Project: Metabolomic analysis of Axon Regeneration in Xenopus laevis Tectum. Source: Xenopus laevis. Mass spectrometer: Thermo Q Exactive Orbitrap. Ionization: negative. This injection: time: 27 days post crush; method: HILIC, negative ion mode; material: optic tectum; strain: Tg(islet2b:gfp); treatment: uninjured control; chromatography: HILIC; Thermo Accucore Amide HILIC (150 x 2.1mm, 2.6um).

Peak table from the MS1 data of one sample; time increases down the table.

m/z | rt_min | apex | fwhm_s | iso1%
146.9650 | 1.20 | 2.5e3 | 8 | -
315.1159 | 1.20 | 2.5e3 | 10 | -
107.9927 | 1.21 | 2.8e4 | 6 | -
93.0067 | 1.21 | 2.5e4 | 8 | -
180.9724 | 1.21 | 2.4e4 | 3 | -
137.0082 | 1.21 | 1.6e4 | 3 | -
226.8014 | 1.21 | 6.5e3 | 16 | -
84.9499 | 1.21 | 5.9e3 | 9 | -
87.7184 | 1.21 | 2.2e3 | 19 | -
112.9825 | 1.25 | 1.1e4 | 12 | -
164.8355 | 1.27 | 6.3e4 | 5 | -
189.8575 | 1.27 | 5.0e4 | 4 | -
138.8592 | 1.27 | 4.0e4 | 4 | -
138.0046 | 1.27 | 2.3e4 | 8 | -
159.8686 | 1.27 | 1.6e4 | 16 | -
118.0135 | 1.27 | 7.0e3 | 8 | -
135.0037 | 1.27 | 2.7e3 | 14 | -
124.9539 | 1.27 | 2.2e3 | 6 | -
144.9909 | 1.28 | 1.3e4 | 14 | -
123.9010 | 1.30 | 3.7e4 | 14 | -
177.8648 | 1.30 | 2.2e4 | 16 | -
181.8603 | 1.30 | 6.2e3 | 23 | -
172.0911 | 1.30 | 4.6e3 | 8 | -
162.8654 | 1.30 | 4.0e3 | 9 | -
187.8390 | 1.30 | 3.3e3 | 8 | -
241.7907 | 1.30 | 2.6e3 | 6 | -
68.9944 | 1.32 | 3.7e4 | 6 | -
134.8603 | 1.32 | 2.7e3 | 12 | -
318.7246 | 1.32 | 2.5e3 | 27 | -
173.0843 | 1.34 | 8.4e3 | 4 | 18
156.0558 | 1.34 | 3.2e3 | 5 | -
180.9725 | 1.35 | 3.1e4 | 4 | -
128.9586 | 1.35 | 2.5e4 | 4 | -
191.8546 | 1.35 | 2.2e4 | 4 | -
186.1031 | 1.35 | 2.0e4 | 14 | -
185.8651 | 1.35 | 1.2e4 | 7 | -
789.3913 | 1.35 | 3.1e3 | 17 | -
172.0821 | 1.35 | 3.0e3 | 12 | -
87.7117 | 1.35 | 2.9e3 | 9 | -
250.8004 | 1.35 | 1.9e3 | 21 | -
